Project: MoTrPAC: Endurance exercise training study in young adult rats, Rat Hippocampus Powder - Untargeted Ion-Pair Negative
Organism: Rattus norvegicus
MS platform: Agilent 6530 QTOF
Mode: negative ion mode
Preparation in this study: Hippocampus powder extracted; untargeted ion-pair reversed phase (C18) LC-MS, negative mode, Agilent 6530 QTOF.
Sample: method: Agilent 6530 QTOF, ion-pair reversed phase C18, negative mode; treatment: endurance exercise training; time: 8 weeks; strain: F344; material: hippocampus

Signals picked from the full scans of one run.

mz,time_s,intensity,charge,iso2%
683.215,605,1.1e3,1,-
611.145,606,2.6e3,1,23
604.106,606,1.6e3,1,-
888.348,610,1.1e3,-,-
700.967,612,4.5e3,-,-
1040.963,612,2.2e3,-,-
722.948,612,2.0e3,1,-
338.988,612,1.5e3,-,-
426.112,612,1.5e3,-,-
845.986,612,1.4e3,-,-
572.204,612,1.3e3,-,-
390.116,612,1.2e3,-,-
803.991,612,1.0e3,-,-
404.132,613,3.8e3,1,-
360.971,613,1.6e3,-,-
766.106,613,1.6e3,-,-
867.967,613,1.6e3,-,-
1062.942,613,1.5e3,-,-
744.929,613,1.3e3,-,-
744.130,613,1.2e3,1,-
831.963,613,1.2e3,-,-
1018.983,613,1.2e3,-,-
762.168,615,1.7e3,1,-
299.069,615,1.5e3,-,-
740.187,616,4.3e3,1,24
435.139,616,1.8e3,-,-
302.043,616,1.7e3,-,-
726.170,616,1.7e3,-,-
762.083,616,1.4e3,-,-
217.065,617,2.6e3,-,-
130.944,617,1.1e3,-,-
784.065,617,1.1e3,-,-
527.971,618,1.5e3,-,-
444.069,619,2.1e3,-,-
909.379,620,2.7e3,1,25
61.989,621,4.4e3,-,-
890.289,621,1.1e3,-,-
633.127,621,1.0e3,-,-
572.219,622,2.1e3,1,-
1065.140,622,1.5e3,-,-
982.011,622,1.1e3,-,-
730.113,623,2.7e3,1,-
665.064,623,2.5e3,1,-
410.043,623,2.5e3,-,-
637.124,623,2.4e3,-,-
717.085,623,2.3e3,-,-
1043.158,623,2.2e3,1,-
854.044,623,1.8e3,-,-
774.076,623,1.6e3,-,-
802.063,623,1.5e3,-,-
1116.138,623,1.3e3,-,-
511.055,623,1.3e3,-,-
1037.148,623,1.2e3,-,-
495.020,623,1.2e3,-,-
683.167,623,1.1e3,1,-
748.161,623,1.1e3,-,-
1119.147,623,1.1e3,-,-
289.068,624,4.2e3,-,-
1078.168,624,3.9e3,1,19
347.047,624,3.7e3,-,-
963.196,624,3.5e3,1,-
271.058,624,1.5e3,-,-
1094.159,624,1.5e3,-,-
1072.180,624,1.4e3,1,-
1100.146,624,1.4e3,1,-
69.994,624,1.4e3,-,-
1146.396,624,1.0e3,-,-
666.143,624,1.0e3,-,-
650.146,625,4.4e3,-,-
848.056,625,4.4e3,1,-
949.211,625,4.2e3,1,-
1056.185,625,4.0e3,1,-
128.035,625,3.6e3,-,-
1075.186,625,3.4e3,1,-
96.010,625,3.4e3,-,-
941.213,625,3.3e3,1,-
752.095,625,3.3e3,1,-
146.046,625,3.1e3,-,-
749.115,625,3.0e3,1,-
933.246,625,2.9e3,1,-
388.061,625,2.9e3,-,-
727.131,625,2.8e3,1,-
991.136,625,2.4e3,1,-
1188.443,625,2.4e3,1,32
1180.116,625,2.2e3,1,-
1097.169,625,2.1e3,1,-
689.092,625,2.0e3,-,-
68.411,625,1.9e3,-,-
798.343,625,1.7e3,-,-
95.445,625,1.4e3,-,-
338.990,625,1.3e3,-,-
1166.461,625,1.3e3,-,-
97.449,625,1.2e3,-,-
969.150,625,1.2e3,-,-
820.323,625,1.1e3,-,-
840.387,625,1.0e3,-,-
771.099,625,1.0e3,-,-
68.162,626,4.4e3,-,-
1158.133,626,4.0e3,1,23
68.328,626,3.3e3,-,-
